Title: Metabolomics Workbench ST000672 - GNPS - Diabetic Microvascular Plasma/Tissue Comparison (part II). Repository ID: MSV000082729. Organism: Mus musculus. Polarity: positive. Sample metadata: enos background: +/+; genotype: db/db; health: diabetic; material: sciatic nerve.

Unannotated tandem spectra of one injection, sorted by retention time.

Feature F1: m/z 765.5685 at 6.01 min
184.0728 (0.022)
337.2724 (0.059)
338.2768 (0.054)
622.5131 (0.012)
623.5013 (0.124)
624.5034 (1.000)
707.5394 (0.093)

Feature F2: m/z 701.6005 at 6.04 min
184.0734 (0.018)
252.2676 (0.024)
253.2708 (0.016)
264.2687 (0.266)
265.2719 (0.220)
282.2780 (0.030)
283.2822 (0.024)
491.4999 (0.022)
502.4977 (0.023)
503.5003 (0.146)
505.5175 (0.026)
520.5080 (0.096)
521.5107 (0.457)
538.5170 (0.014)
539.5207 (0.066)
682.5542 (0.014)
683.5618 (1.000)

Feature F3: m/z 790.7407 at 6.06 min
184.0735 (0.687)
369.3513 (0.330)
404.3868 (0.125)
603.5344 (0.041)
604.5356 (0.068)
605.5410 (0.463)
649.5175 (1.000)
707.5419 (0.043)
732.5508 (0.798)
788.0447 (0.029)

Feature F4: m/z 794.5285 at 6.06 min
184.0727 (0.541)
185.0765 (0.018)
651.5332 (0.064)
653.5446 (0.150)
706.5361 (0.150)
707.5374 (1.000)
792.0259 (0.023)

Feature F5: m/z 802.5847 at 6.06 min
184.0730 (0.124)
339.2939 (0.013)
352.2852 (0.010)
603.5356 (0.103)
604.6082 (0.025)
617.5458 (1.000)
622.6179 (0.021)
640.6121 (0.024)
661.5054 (0.010)
687.6225 (0.012)
706.5137 (0.014)
744.5489 (0.301)

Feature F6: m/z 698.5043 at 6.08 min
119.0863 (0.110)
237.2214 (0.008)
285.2559 (0.009)
290.2817 (0.007)
309.2436 (0.018)
311.2568 (0.241)
339.2903 (0.027)
360.2279 (0.013)
388.2592 (0.154)
390.2782 (0.018)
413.3176 (0.017)
434.2658 (0.021)
547.3969 (0.033)
557.4931 (0.106)
561.3704 (0.014)
600.5030 (0.008)
679.3008 (0.007)
680.5044 (0.016)
681.4672 (0.694)
698.5052 (1.000)

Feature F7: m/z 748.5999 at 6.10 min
184.0739 (0.208)
340.2957 (0.020)
361.2737 (0.128)
362.2430 (0.027)
386.2801 (0.032)
387.2826 (0.042)
388.2614 (0.075)
563.5358 (0.655)
577.5162 (0.070)
605.5425 (0.044)
607.5057 (1.000)
633.5768 (0.031)
690.5305 (0.026)
730.5552 (0.037)
746.1761 (0.020)

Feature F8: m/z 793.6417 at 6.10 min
184.0722 (0.160)
185.0783 (0.021)
608.5470 (0.020)
624.4974 (0.014)
651.5297 (0.014)
652.5260 (0.065)
706.5361 (1.000)
735.5569 (0.073)

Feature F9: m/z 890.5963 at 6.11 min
352.2863 (0.011)
613.5522 (0.164)
705.5786 (1.000)
792.6609 (0.028)
807.5696 (0.013)
832.5850 (0.054)
873.5822 (0.062)
890.5868 (0.835)

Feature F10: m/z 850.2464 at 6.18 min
147.0631 (0.009)
184.0719 (0.071)
185.0720 (0.010)
207.0299 (0.009)
221.0821 (0.016)
223.0614 (0.017)
267.0009 (0.038)
281.0494 (0.081)
297.0840 (0.027)
341.0158 (0.099)
355.0701 (0.340)
371.1000 (0.230)
415.0183 (0.008)
429.0865 (0.127)
445.1176 (0.149)
463.1339 (0.007)
503.1035 (0.042)
519.1356 (0.031)
577.1276 (0.023)
590.5723 (0.007)
651.5417 (0.010)
665.5455 (0.146)
732.5533 (0.030)
732.6065 (0.006)
733.5572 (0.046)
734.5463 (0.006)
734.5781 (0.009)
752.6329 (0.012)
770.6495 (0.015)
790.4675 (0.008)
790.5103 (0.018)
792.5842 (0.010)
799.1694 (0.012)
806.5528 (0.012)
815.2129 (0.162)
850.2477 (1.000)

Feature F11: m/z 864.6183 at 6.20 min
184.0725 (0.100)
679.5622 (0.210)
723.5320 (0.018)
733.5555 (0.014)
766.6412 (0.028)
784.6555 (0.014)
806.5651 (1.000)

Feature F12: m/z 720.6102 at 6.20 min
124.9992 (0.017)
184.0728 (0.640)
185.0759 (0.093)
186.0768 (0.069)
285.2404 (0.089)
313.2719 (0.116)
447.2795 (0.011)
523.4706 (0.186)
541.4809 (0.048)
577.5160 (1.000)
579.5215 (0.034)
605.5457 (0.080)
702.5927 (0.014)
703.5267 (0.056)
